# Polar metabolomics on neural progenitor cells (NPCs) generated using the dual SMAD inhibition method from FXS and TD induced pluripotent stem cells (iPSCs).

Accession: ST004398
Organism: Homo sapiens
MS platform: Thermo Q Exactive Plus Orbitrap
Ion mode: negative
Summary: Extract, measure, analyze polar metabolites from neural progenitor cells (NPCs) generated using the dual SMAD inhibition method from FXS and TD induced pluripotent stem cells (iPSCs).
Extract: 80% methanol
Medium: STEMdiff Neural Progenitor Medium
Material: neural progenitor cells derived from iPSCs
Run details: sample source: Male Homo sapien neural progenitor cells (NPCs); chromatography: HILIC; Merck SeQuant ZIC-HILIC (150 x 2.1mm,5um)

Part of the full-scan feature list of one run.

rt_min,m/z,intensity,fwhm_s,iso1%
0.13,106.040,2.6e7,12,-
0.25,123.044,2.0e6,23,-
0.25,105.045,2.0e6,23,-
0.25,136.050,1.6e6,10,-
0.40,106.040,2.0e7,12,-
0.52,83.024,7.3e6,12,-
0.61,105.045,2.2e6,9,-
0.61,123.055,1.8e6,22,-
0.61,81.044,1.5e6,22,-
0.61,107.043,1.5e6,16,-
0.76,106.040,3.4e7,10,5
0.76,83.024,1.0e7,12,-
0.76,91.029,5.5e6,25,-
0.76,92.024,2.8e6,16,5
0.76,105.045,2.6e6,10,-
0.76,123.055,2.2e6,10,-
0.76,81.044,2.1e6,13,5
0.76,86.023,1.5e6,17,-
0.95,106.040,5.8e7,6,6
0.95,107.035,2.3e7,6,5
0.95,83.024,1.4e7,6,-
0.95,132.056,1.1e7,6,-
0.95,145.051,1.0e7,6,7
0.95,91.029,8.5e6,6,-
0.95,131.035,5.9e6,6,7
0.95,134.035,5.4e6,6,6
0.95,120.056,5.3e6,6,7
0.95,92.024,4.7e6,6,4
0.95,105.045,4.7e6,6,6
0.95,148.051,4.6e6,6,9
0.95,118.040,4.5e6,6,7
0.95,157.051,4.2e6,6,9
0.95,130.040,4.2e6,6,7
0.95,136.050,4.1e6,6,8
0.95,171.067,4.1e6,6,-
0.95,121.051,4.0e6,6,5
0.95,133.051,3.9e6,6,8
0.95,122.035,3.9e6,4,-
0.95,123.055,3.5e6,6,6
0.95,163.062,3.5e6,6,8
0.95,159.067,3.4e6,6,9
0.95,186.078,3.0e6,6,9
0.95,147.067,2.9e6,6,7
0.95,93.008,2.6e6,6,-
0.95,175.062,2.5e6,6,7
0.95,162.066,2.3e6,6,8
0.95,90.008,2.2e6,6,-
0.95,108.019,2.2e6,6,-
0.95,189.077,2.0e6,6,9
0.95,198.078,1.9e6,6,10
0.95,138.066,1.9e6,6,-
0.95,95.024,1.9e6,6,-
0.95,149.046,1.8e6,6,-
0.95,144.056,1.8e6,6,9
0.95,172.062,1.8e6,6,-
0.95,173.046,1.8e6,6,-
0.95,146.035,1.7e6,6,-
0.95,187.062,1.6e6,6,9
0.95,161.046,1.5e6,6,-
1.00,106.040,1.3e7,6,-
1.04,105.045,2.4e6,6,-
1.07,122.035,2.0e6,30,7
1.09,106.040,3.2e7,7,5
1.09,123.055,2.3e6,20,-
1.09,86.023,1.7e6,36,-
1.12,83.024,1.2e7,9,-
1.19,89.023,1.9e6,85,-
1.28,123.044,2.0e6,48,-
1.31,83.024,8.2e6,6,-
1.31,118.040,2.1e6,9,-
1.40,106.040,2.9e7,23,-
1.40,92.024,2.8e6,9,-
1.40,105.045,2.2e6,9,-
1.40,123.055,2.0e6,9,-
1.57,92.024,2.0e6,7,-
1.62,123.055,2.3e6,14,-
1.69,106.040,2.5e7,4,-
1.76,132.056,7.7e6,19,-
1.76,122.035,3.2e6,26,-
1.76,105.045,2.9e6,19,-
1.76,107.043,2.0e6,17,-
1.81,773.535,2.2e6,7,40
1.86,106.040,4.6e7,10,-
1.86,107.035,1.9e7,17,-
1.86,83.024,1.6e7,28,-
1.86,105.045,3.6e6,6,9
1.86,123.055,3.3e6,6,6
1.86,94.003,2.1e6,6,-
1.95,742.541,1.8e6,26,43
1.95,792.541,1.6e6,23,-
1.96,311.187,2.2e6,7,19
1.98,374.245,1.7e6,10,-
1.98,818.557,1.5e6,21,-
2.00,293.176,2.4e6,10,20
2.01,309.171,2.1e6,10,19
2.03,106.040,4.4e7,6,-
2.03,820.572,2.8e6,28,49
2.03,846.588,1.8e6,26,-
2.05,132.056,9.5e6,24,-
2.05,120.055,3.9e6,37,-
2.05,105.045,3.7e6,14,-
2.14,157.122,2.7e6,10,12
2.21,143.107,3.5e6,8,9
2.24,106.040,5.0e7,7,-
2.24,107.035,2.2e7,16,-
2.24,109.039,1.3e7,8,-
2.24,132.056,1.1e7,13,-
2.24,91.029,8.1e6,17,-
2.24,120.055,4.2e6,17,-
2.24,105.045,4.1e6,17,-
2.24,136.050,3.9e6,11,-
2.24,118.040,3.8e6,16,-
2.24,122.035,3.4e6,10,-
2.24,123.055,3.4e6,13,-
2.24,81.044,3.3e6,40,4
2.24,150.066,3.1e6,17,-
2.24,124.050,2.8e6,16,5
2.24,93.008,2.3e6,14,-
2.26,92.024,4.7e6,14,5
2.26,82.040,2.9e6,10,-
2.26,86.023,2.2e6,26,-
2.26,114.018,2.0e6,16,-
2.26,111.055,1.9e6,16,-
2.26,138.066,1.9e6,14,10
2.26,94.003,1.5e6,6,-
2.29,83.024,1.6e7,7,-
2.36,106.040,3.4e7,4,-
2.43,129.055,7.0e6,4,6
2.43,297.135,1.3e7,5,16
2.45,236.093,1.6e6,4,7
2.45,202.108,1.5e6,7,-
2.47,136.050,2.9e6,7,-
2.50,132.056,9.7e6,6,-
2.50,91.029,6.5e6,9,-
2.50,86.023,1.6e6,10,-
2.66,107.035,1.5e7,10,-
2.69,132.056,9.1e6,11,-
2.69,89.023,2.1e6,78,-
2.74,106.040,4.2e7,17,-
2.74,123.055,3.0e6,13,-
2.76,92.024,4.0e6,11,-
2.76,138.066,1.5e6,9,-
2.88,454.318,1.6e6,23,28
2.93,106.040,5.4e7,16,-
2.93,107.035,2.2e7,10,-
2.93,83.024,1.1e7,13,-
2.93,105.045,4.7e6,20,9
3.00,89.023,2.1e6,31,-
3.04,190.054,2.8e6,29,-
3.14,121.028,1.8e6,161,-
3.14,353.049,1.7e6,15,-
3.23,125.034,2.0e6,39,-
3.26,106.040,5.2e7,13,6
3.26,107.035,2.2e7,19,-
3.26,121.051,3.9e6,31,-
3.26,123.055,3.6e6,23,-
3.26,122.035,3.6e6,33,-
3.26,93.008,2.1e6,21,-
3.26,138.066,2.1e6,41,-
3.26,121.040,2.0e6,71,-
3.28,83.024,1.5e7,19,-
3.28,92.024,4.8e6,34,-
3.28,82.040,2.8e6,36,-
3.38,123.055,2.8e6,7,-
3.42,83.024,1.6e7,10,-
3.42,81.044,3.6e6,53,-
3.52,92.024,4.6e6,9,-
3.52,123.055,3.5e6,6,-
3.52,93.033,2.2e6,31,-
3.57,81.044,3.4e6,9,-
3.66,83.024,1.7e7,4,-
3.66,92.024,5.1e6,11,-
3.66,105.045,4.8e6,24,-
3.69,107.035,2.2e7,31,-
3.69,121.051,3.9e6,11,-
3.73,83.024,1.5e7,11,-
3.73,100.998,2.0e6,9,-
3.93,106.040,5.4e7,4,6
3.93,107.035,2.4e7,9,-
3.93,83.024,1.7e7,4,-
3.93,92.024,7.2e6,13,-
3.93,105.045,5.5e6,14,-
3.93,123.055,4.2e6,19,7
3.93,186.078,3.8e6,63,-
3.93,124.050,3.6e6,44,-
3.93,100.998,3.4e6,6,-
3.95,130.040,4.6e6,71,-
3.95,118.040,4.6e6,71,-
4.00,106.040,6.8e7,11,-
4.00,107.035,2.8e7,31,-
4.00,109.039,1.8e7,107,6
4.00,132.056,1.3e7,134,-
4.00,91.029,1.1e7,114,5
4.00,82.028,7.7e6,13,-
4.00,134.035,7.0e6,61,6
4.00,148.051,6.5e6,63,-
4.00,131.035,6.5e6,41,8
4.00,136.050,5.9e6,61,6
4.00,120.055,5.7e6,106,8
4.00,122.035,5.6e6,40,7
